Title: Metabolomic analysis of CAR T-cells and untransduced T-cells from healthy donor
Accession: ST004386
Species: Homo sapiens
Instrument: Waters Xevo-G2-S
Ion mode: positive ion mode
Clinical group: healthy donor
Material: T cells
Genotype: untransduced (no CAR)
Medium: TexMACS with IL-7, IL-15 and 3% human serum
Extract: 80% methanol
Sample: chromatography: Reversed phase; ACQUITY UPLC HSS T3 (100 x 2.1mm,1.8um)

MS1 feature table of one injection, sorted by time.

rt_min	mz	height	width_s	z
18.91	1002.770	3.3e4	4	-
18.91	413.357	3.1e4	84	-
18.93	700.614	2.2e5	4	-
18.93	765.578	1.2e5	7	-
18.93	288.943	1.1e5	82	-
18.93	721.546	1.1e5	6	1
18.93	875.640	1.0e5	6	1
18.93	707.550	9.9e4	14	-
18.93	919.669	9.9e4	5	-
18.93	831.608	8.1e4	5	-
18.93	397.359	7.3e4	5	-
18.93	702.604	7.1e4	21	-
18.93	728.641	7.0e4	4	-
18.93	552.544	6.0e4	26	1
18.93	684.617	5.5e4	4	-
18.93	658.562	5.4e4	90	-
18.93	782.619	5.0e4	14	-
18.93	787.577	4.9e4	4	-
18.93	723.527	4.9e4	37	-
18.93	914.716	3.5e4	4	-
18.93	304.919	2.7e4	123	-
18.95	656.584	1.8e5	5	1
18.95	612.553	1.5e5	5	1
18.95	441.389	1.2e5	5	-
18.95	677.524	9.3e4	25	1
18.95	633.489	8.4e4	20	-
18.95	589.461	6.6e4	41	-
18.95	457.373	6.0e4	23	-
18.95	545.429	5.5e4	90	-
18.95	640.585	4.6e4	4	-
18.95	679.499	4.4e4	4	-
18.95	595.533	3.7e4	18	-
18.96	573.480	2.2e5	5	-
18.96	529.449	2.0e5	5	1
18.96	485.419	1.6e5	5	-
18.96	338.369	1.0e5	17	1
18.96	568.523	9.2e4	5	-
18.96	508.498	3.1e4	4	-
18.96	480.464	2.9e4	6	-
18.96	611.537	2.9e4	7	-
18.96	970.176	2.9e4	5	-
18.96	485.339	2.8e4	22	-
18.98	289.148	8.4e4	139	-
18.98	737.556	5.7e4	75	1
18.98	733.614	4.5e4	67	-
18.98	903.632	4.5e4	15	2
18.98	635.461	3.7e4	33	1
18.98	647.501	3.5e4	21	-
19.00	733.618	3.9e4	26	-
19.00	147.000	2.8e4	20	-
19.00	882.118	2.8e4	17	-
19.20	311.318	6.9e4	16	-
19.20	501.416	5.9e4	21	-
19.20	495.377	5.6e4	17	2
19.20	732.613	4.2e4	66	-
19.20	859.605	4.1e4	16	2
19.20	621.454	3.1e4	25	-
19.22	483.404	8.6e4	17	-
19.22	425.402	6.9e4	56	1
19.22	427.330	6.7e4	44	-
19.22	967.763	6.5e4	19	1
19.22	837.584	5.7e4	16	2
19.22	521.421	5.5e4	16	-
19.22	772.045	5.0e4	8	-
19.22	989.711	3.6e4	18	-
19.22	605.591	3.2e4	18	-
19.22	869.770	3.2e4	81	-
19.22	791.074	3.0e4	7	-
19.22	877.793	2.7e4	78	-
19.23	577.559	6.1e4	55	-
19.23	536.546	5.9e4	11	-
19.23	399.279	3.7e4	77	-
19.23	750.032	3.3e4	12	-
19.23	746.692	3.1e4	81	-
19.23	474.383	2.9e4	71	-
19.25	671.557	1.8e5	5	1
19.25	694.639	1.1e5	5	1
19.25	515.452	8.1e4	14	-
19.25	495.339	6.2e4	4	-
19.25	518.413	5.3e4	6	-
19.25	593.448	5.1e4	6	-
19.27	481.415	2.3e5	7	-
19.27	482.426	1.0e5	6	-
19.27	497.390	7.3e4	8	-
19.27	666.606	6.3e4	5	-
19.27	727.523	4.2e4	15	-
19.27	647.507	3.2e4	31	-
19.27	945.679	3.1e4	22	1
19.29	367.364	1.5e5	26	1
19.29	416.312	2.9e4	9	-
19.32	751.574	5.2e4	66	-
19.32	610.233	4.4e4	35	-
19.32	579.549	4.0e4	21	-
19.34	401.372	2.3e5	6	1
19.34	816.637	3.9e4	12	-
19.34	824.628	3.1e4	13	-
19.34	901.651	2.7e4	5	-
19.35	709.566	4.0e4	13	-
19.37	312.350	8.3e4	6	1
19.37	220.951	4.5e4	87	-
19.37	460.335	2.8e4	43	-
19.39	689.610	5.4e4	38	-
19.39	746.622	3.6e4	55	-
19.41	457.382	3.8e4	53	-
19.41	497.437	3.6e4	8	-
19.41	659.564	2.7e4	59	-
19.42	511.333	1.0e5	6	1
19.42	489.355	7.4e4	7	-
19.42	534.411	7.1e4	5	1
19.42	708.562	7.0e4	46	-
19.42	377.208	5.8e4	242	-
19.42	158.976	3.7e4	119	-
19.42	321.155	2.7e4	95	-
19.44	549.457	6.6e4	14	1
19.44	565.433	3.1e4	12	-
19.46	702.593	3.7e4	63	-
19.46	949.723	3.2e4	7	-
19.47	745.685	6.5e4	75	-
19.47	457.348	3.0e4	13	-
19.47	416.311	2.9e4	11	-
19.51	321.340	2.5e5	5	1
19.51	422.327	9.8e4	5	-
19.51	188.662	9.0e4	6	2
19.51	209.177	7.0e4	5	-
19.51	808.647	5.9e4	50	1
19.51	303.328	5.4e4	5	-
19.51	940.956	4.1e4	7	1
19.51	282.301	3.4e4	10	-
19.51	712.716	2.8e4	8	-
19.53	304.323	5.5e4	167	-
19.53	905.690	5.0e4	4	1
19.53	633.507	4.4e4	8	-
19.53	900.733	3.0e4	4	-
19.54	535.514	3.5e4	44	-
19.56	790.628	1.2e5	9	1
19.58	730.606	3.2e4	25	-
19.59	615.543	3.8e4	59	-
19.59	567.505	3.1e4	10	-
19.61	861.661	5.5e4	6	-
19.61	605.523	3.5e4	13	-
19.61	415.279	2.9e4	16	-
19.66	524.902	5.0e4	19	-
19.66	633.501	3.6e4	14	-
19.66	871.783	3.0e4	78	-
19.66	721.546	2.8e4	31	-
19.69	689.615	1.2e5	26	1
19.69	409.414	5.9e4	35	1
19.69	312.351	4.3e4	8	-
19.69	372.192	4.2e4	76	-
19.69	521.923	3.9e4	19	-
19.69	679.500	3.8e4	32	-
19.69	451.486	3.0e4	43	-
19.71	817.640	8.5e4	9	1
19.71	524.401	7.4e4	18	1
19.71	1025.813	5.8e4	19	1
19.71	812.677	3.8e4	5	-
19.71	601.517	3.1e4	19	-
19.73	644.558	4.3e4	9	1
19.73	709.556	2.8e4	25	-
19.76	816.641	8.8e4	10	-
19.76	576.458	3.8e4	62	-
19.76	467.447	2.9e4	86	-
19.76	575.329	2.7e4	55	-
19.79	774.626	2.3e5	9	1
19.79	756.612	7.1e4	7	1
19.79	773.604	6.7e4	5	-
19.79	796.608	5.7e4	17	-
19.79	387.182	3.4e4	9	-
19.81	553.439	1.3e5	27	1
19.81	707.545	9.7e4	63	-
19.81	664.514	4.5e4	89	-
19.83	510.476	3.1e4	38	-
19.83	373.146	2.7e4	50	-
19.85	798.620	3.2e4	14	-
19.86	822.627	4.8e4	19	-
19.86	509.301	2.9e4	29	-
19.86	545.511	2.7e4	5	-
19.88	589.462	3.8e4	26	-
19.88	471.368	3.6e4	81	-
19.88	823.617	2.9e4	7	-
19.88	460.328	2.9e4	15	-
19.90	677.534	4.8e4	55	-
19.91	464.410	7.2e4	28	-
19.91	729.573	5.4e4	5	-
19.91	521.358	3.3e4	7	-
19.91	633.500	2.9e4	14	-
19.93	628.425	2.0e5	47	1
19.93	311.150	8.0e4	37	1
19.93	705.576	4.7e4	58	1
19.93	633.492	2.8e4	9	-
19.95	492.444	7.6e4	7	1
19.95	465.413	5.0e4	34	-
19.95	470.457	4.3e4	7	-
19.95	661.587	3.0e4	36	-
19.97	421.364	6.2e4	28	1
19.97	577.561	4.1e4	5	1
19.97	1031.841	2.7e4	9	1
19.98	685.489	4.9e4	89	-
19.98	635.466	3.8e4	57	-
20.00	457.310	1.6e5	36	1
20.00	800.646	9.8e4	9	1
20.00	579.468	3.9e4	9	-
20.02	780.614	1.2e5	19	-
20.02	781.606	7.0e4	20	-
20.02	782.622	5.4e4	10	-
20.02	569.358	4.5e4	60	1
20.02	987.812	2.7e4	7	1
20.03	758.630	8.0e4	29	1
20.03	501.399	5.0e4	19	-
20.03	275.184	4.5e4	32	-
20.03	859.676	4.4e4	20	-
20.03	982.890	3.2e4	12	1
20.07	959.814	7.2e4	13	1
20.07	806.632	3.4e4	15	1
20.07	975.790	2.7e4	13	1
20.09	954.860	3.7e4	12	1
20.09	943.780	2.9e4	12	1
20.09	455.380	2.7e4	5	-
20.10	261.151	2.2e5	142	-
20.10	111.028	4.6e4	513	-
20.10	577.556	4.6e4	16	-
20.10	679.494	3.4e4	9	1
20.10	703.595	2.8e4	54	-
20.10	277.124	2.7e4	186	-
20.12	427.422	6.0e4	32	1
20.12	595.767	3.6e4	6	3
20.12	597.422	3.2e4	6	3
20.12	884.640	2.7e4	5	2
20.14	582.744	4.3e4	6	3
20.14	581.090	4.3e4	7	-
20.14	860.660	4.2e4	10	-
20.14	372.182	4.1e4	15	-
20.14	860.145	3.7e4	5	-
20.14	862.629	3.5e4	6	2
20.14	145.965	3.4e4	35	-
20.14	576.544	3.3e4	15	-
20.14	395.254	2.7e4	84	-
20.15	568.068	4.6e4	7	3
20.15	350.919	4.0e4	55	-
20.15	482.443	3.8e4	49	-
20.15	128.153	3.1e4	26	-
20.15	270.182	3.1e4	20	-
20.17	143.970	8.7e4	34	-
20.17	245.118	7.9e4	142	-
20.17	503.309	6.8e4	21	-
20.17	838.128	4.8e4	6	2
20.17	841.113	4.5e4	5	2
20.17	566.411	3.7e4	5	3
20.17	620.486	2.8e4	8	-
20.19	553.418	1.2e5	6	-
20.19	816.113	7.1e4	6	2
20.19	818.601	6.6e4	4	2
20.19	551.735	6.2e4	6	3
20.19	147.005	5.1e4	22	-
20.19	553.726	4.7e4	6	-
20.19	182.976	4.5e4	28	-
20.19	184.999	4.3e4	33	-
20.19	550.086	2.8e4	5	-
20.21	796.584	9.8e4	7	2
20.21	794.098	8.7e4	7	2
20.21	282.927	6.9e4	25	-
20.21	537.058	6.6e4	7	3
20.21	538.715	6.1e4	6	3
20.21	233.191	2.9e4	15	-
20.21	100.965	2.7e4	34	-
20.22	772.082	1.1e5	7	2
20.22	774.570	1.1e5	6	2
20.22	218.675	6.0e4	7	2
20.22	249.667	5.6e4	20	2
20.22	90.514	5.0e4	42	-
20.22	524.038	4.8e4	6	3
20.22	415.273	4.5e4	24	-
20.22	198.160	4.5e4	7	-
20.22	443.304	3.6e4	13	-
20.22	782.556	3.5e4	6	2
20.22	185.133	3.5e4	21	-
20.22	199.150	3.3e4	22	-
20.22	791.629	3.2e4	5	2
20.22	769.605	3.2e4	6	2
20.22	273.937	3.1e4	24	-
20.22	336.246	2.8e4	16	-
20.22	276.975	2.7e4	16	-
20.24	217.121	1.6e5	100	1
20.24	752.555	1.2e5	7	2
20.24	522.379	5.8e4	6	3
20.24	151.046	4.8e4	29	-
20.24	98.970	4.4e4	66	-
20.24	128.029	4.1e4	27	-
20.24	509.359	3.4e4	7	3
20.24	201.088	3.3e4	201	-
20.24	520.730	2.8e4	6	3
20.26	750.068	1.1e5	7	2
20.26	728.054	9.3e4	7	2
20.26	110.017	9.0e4	27	-
20.26	730.539	7.8e4	8	2
20.26	747.600	5.1e4	5	2
20.26	507.702	5.0e4	7	3
20.26	258.963	3.0e4	15	-
20.26	703.582	2.8e4	5	-
20.27	239.984	1.0e5	16	-
20.27	198.955	9.8e4	17	1
20.27	292.953	7.3e4	14	-
20.27	708.529	5.9e4	5	2
20.27	706.037	4.2e4	6	-
20.27	240.995	3.4e4	17	-
20.27	435.231	3.3e4	16	-
20.27	493.024	3.0e4	6	-
20.27	153.045	2.8e4	20	-
20.29	433.218	2.2e5	20	1
20.29	447.234	1.8e5	17	1
20.29	461.251	1.1e5	19	1
20.29	346.162	9.1e4	19	1
20.29	344.902	8.3e4	12	-
20.29	392.187	6.1e4	16	1
20.29	451.225	5.3e4	9	-
20.29	420.219	4.1e4	16	-
20.29	259.091	3.8e4	12	-
20.29	232.907	3.5e4	23	-
20.29	100.022	3.4e4	21	-
20.29	474.871	3.1e4	9	-
20.29	522.157	3.0e4	14	1
20.31	112.987	1.9e5	16	-
20.31	112.017	9.6e4	21	-
20.31	129.989	8.6e4	15	-
20.31	387.192	8.5e4	20	1
20.31	154.016	7.1e4	16	-
20.31	465.262	5.6e4	131	-
20.31	84.968	5.1e4	14	-
20.31	406.204	4.6e4	20	-
20.31	419.201	4.1e4	16	-
20.31	173.091	4.0e4	95	-
20.31	218.927	4.0e4	12	-
20.31	266.099	2.8e4	10	-
20.33	535.024	1.0e5	14	1
20.33	576.053	5.2e4	13	1
20.33	229.911	4.8e4	11	-
20.34	238.902	1.5e5	8	-
20.34	279.932	1.2e5	7	-
20.34	240.900	9.2e4	8	-
20.34	281.929	7.2e4	7	-
20.34	242.898	6.5e4	8	-
20.34	283.928	5.1e4	8	-
20.36	153.960	1.6e5	8	-
20.36	235.980	9.0e4	10	-
20.36	206.971	7.0e4	10	-
20.36	194.951	6.5e4	9	-
20.36	248.001	5.0e4	10	-
20.36	167.976	3.3e4	10	-
20.36	105.970	2.8e4	7	-
20.36	272.949	2.7e4	9	-
20.38	140.973	1.3e5	48	-
20.38	192.954	1.3e5	11	-
20.38	233.984	1.0e5	11	-
20.38	142.991	9.4e4	19	-
20.38	184.898	4.6e4	21	1
20.38	190.957	3.4e4	13	-
20.38	285.964	3.0e4	10	-
20.39	225.928	1.6e5	20	-
20.39	270.938	1.3e5	13	-
20.39	127.963	5.3e4	23	-
20.39	284.952	5.1e4	11	-
20.41	311.967	3.7e4	11	-
20.41	320.923	3.6e4	13	-
20.41	147.042	3.5e4	14	-
20.44	168.996	4.9e4	45	-
20.44	159.063	3.5e4	15	-
20.46	132.014	2.5e5	15	1
20.46	118.033	1.2e5	17	-
20.46	144.035	9.6e4	18	-
20.46	210.033	7.0e4	14	1
20.46	201.031	5.2e4	11	-
20.46	130.054	3.8e4	18	-
20.46	195.004	2.8e4	16	-
20.46	498.039	2.8e4	10	-
20.47	145.046	1.1e5	39	-
20.49	328.998	1.6e5	8	-
20.49	104.017	5.4e4	44	-
20.49	136.044	3.4e4	20	-
20.49	180.988	3.0e4	11	-
20.51	627.999	2.6e5	9	1
20.51	308.483	1.9e5	9	1
20.51	116.985	1.0e5	23	-
20.51	564.032	8.5e4	8	1
20.51	532.002	5.8e4	8	-
20.51	322.005	5.6e4	9	-
20.51	642.014	5.5e4	7	1
20.51	333.476	4.9e4	8	-
20.51	266.503	4.7e4	8	-
20.51	353.989	4.5e4	9	-
20.51	337.993	4.4e4	8	-
20.51	321.010	3.9e4	8	2
20.51	649.979	3.4e4	5	-
20.53	550.015	2.3e5	10	1
20.53	136.072	1.4e5	14	-
20.53	410.954	6.1e4	12	-
20.53	338.495	4.0e4	12	-
20.53	222.018	3.0e4	22	1
20.54	329.492	1.7e5	12	2
20.54	336.482	5.7e4	12	-
20.54	331.981	5.5e4	12	-
